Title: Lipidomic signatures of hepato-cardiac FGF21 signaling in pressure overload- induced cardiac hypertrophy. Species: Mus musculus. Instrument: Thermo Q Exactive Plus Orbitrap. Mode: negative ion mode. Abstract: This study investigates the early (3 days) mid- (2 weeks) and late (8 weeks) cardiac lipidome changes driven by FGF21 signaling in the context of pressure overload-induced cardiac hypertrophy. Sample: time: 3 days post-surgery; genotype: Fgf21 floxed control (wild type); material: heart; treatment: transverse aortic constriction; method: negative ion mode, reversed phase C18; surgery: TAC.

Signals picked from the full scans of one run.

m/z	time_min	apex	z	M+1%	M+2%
433.012	2.07	7.2e4	-	-	-
391.002	2.07	6.1e4	-	-	-
367.004	2.07	6.1e4	-	-	-
403.159	2.08	1.4e5	-	-	-
230.988	2.08	7.2e4	-	-	-
399.027	2.08	6.3e4	-	-	-
245.004	2.08	6.3e4	-	-	-
200.851	2.14	1.6e5	-	-	-
582.378	2.16	2.3e5	1	34	-
554.383	2.20	6.1e4	-	-	-
401.881	2.21	1.3e5	-	-	-
287.904	2.21	1.2e5	-	-	-
408.162	2.23	6.7e4	-	-	-
379.159	2.24	2.1e5	1	16	-
229.861	2.28	7.8e4	-	-	-
222.884	2.32	7.8e4	-	-	-
197.856	2.34	8.0e4	-	-	-
215.845	2.35	1.9e5	-	-	-
300.785	2.36	9.6e4	-	-	-
417.876	2.42	7.8e4	-	-	-
256.955	2.44	7.6e4	-	-	-
396.218	2.53	6.1e4	-	-	-
234.820	2.56	9.8e4	-	-	-
219.832	2.57	9.1e4	-	-	-
299.777	2.57	6.0e4	-	-	-
596.394	2.65	1.8e5	1	33	-
277.875	2.75	6.4e4	-	-	-
220.887	2.79	1.1e5	-	-	-
222.884	2.79	7.8e4	-	-	-
384.162	2.88	2.2e5	1	15	-
498.139	2.89	7.3e4	-	-	-
519.027	2.91	7.1e4	-	-	-
245.004	2.91	6.9e4	-	-	-
399.010	2.91	6.3e4	-	-	-
463.023	2.91	6.3e4	-	-	-
358.995	2.91	6.3e4	-	-	-
291.008	2.92	1.1e5	-	-	-
186.998	2.92	8.9e4	-	-	-
391.002	2.92	7.5e4	-	-	-
230.988	2.92	7.5e4	-	-	-
335.014	2.92	6.9e4	-	-	-
451.039	2.92	6.7e4	-	-	-
369.000	2.92	6.7e4	-	-	-
204.989	2.92	6.5e4	-	-	-
317.003	2.92	6.3e4	-	-	-
543.047	2.92	6.3e4	-	-	-
367.021	2.92	6.0e4	-	-	-
427.021	2.92	5.9e4	-	-	-
529.031	2.92	5.9e4	-	-	-
212.997	2.93	9.6e4	-	-	-
403.021	2.93	7.8e4	-	-	-
193.086	2.93	7.5e4	-	-	-
349.014	2.93	7.3e4	-	-	-
501.037	2.93	7.1e4	-	-	-
369.036	2.93	7.0e4	-	-	-
479.034	2.93	7.0e4	-	-	-
497.025	2.93	6.7e4	-	-	-
547.022	2.93	6.0e4	-	-	-
202.858	2.94	9.8e4	-	-	-
401.006	2.94	9.0e4	-	-	-
337.030	2.94	8.8e4	-	-	-
260.905	2.94	8.0e4	-	-	-
319.003	2.94	7.9e4	-	-	-
437.024	2.94	7.8e4	-	-	-
527.186	2.94	7.1e4	-	-	-
435.028	2.94	6.9e4	-	-	-
527.035	2.94	6.8e4	-	-	-
475.022	2.94	6.5e4	-	-	-
289.012	2.94	6.3e4	-	-	-
583.040	2.94	6.1e4	-	-	-
491.784	2.96	1.3e5	-	-	-
529.185	2.96	1.0e5	-	-	-
489.789	2.96	9.8e4	-	-	-
419.033	2.96	9.8e4	-	-	-
433.012	2.96	8.3e4	-	-	-
565.714	2.96	8.2e4	-	-	-
203.857	2.96	7.9e4	-	-	-
413.006	2.96	6.9e4	-	-	-
455.014	2.96	6.8e4	-	-	-
298.866	2.96	6.7e4	-	-	-
533.042	2.96	6.4e4	-	-	-
511.040	2.96	5.9e4	-	-	-
490.786	2.97	1.3e5	-	-	-
757.085	2.97	9.0e4	1	60	-
415.022	2.97	8.4e4	-	-	-
383.190	2.97	7.4e4	-	-	-
377.005	2.97	6.7e4	-	-	-
519.187	2.97	6.7e4	-	-	-
839.489	2.97	6.0e4	-	-	-
545.026	2.97	5.9e4	-	-	-
339.200	2.99	2.4e5	-	-	-
722.600	2.99	2.0e5	-	-	-
780.523	2.99	1.9e5	1	55	-
843.491	2.99	1.9e5	1	68	39
314.861	2.99	1.6e5	-	-	-
297.153	2.99	1.6e5	-	-	-
841.490	2.99	1.4e5	1	79	-
840.491	2.99	1.2e5	-	-	-
351.009	2.99	1.2e5	-	-	-
383.016	2.99	1.2e5	-	-	-
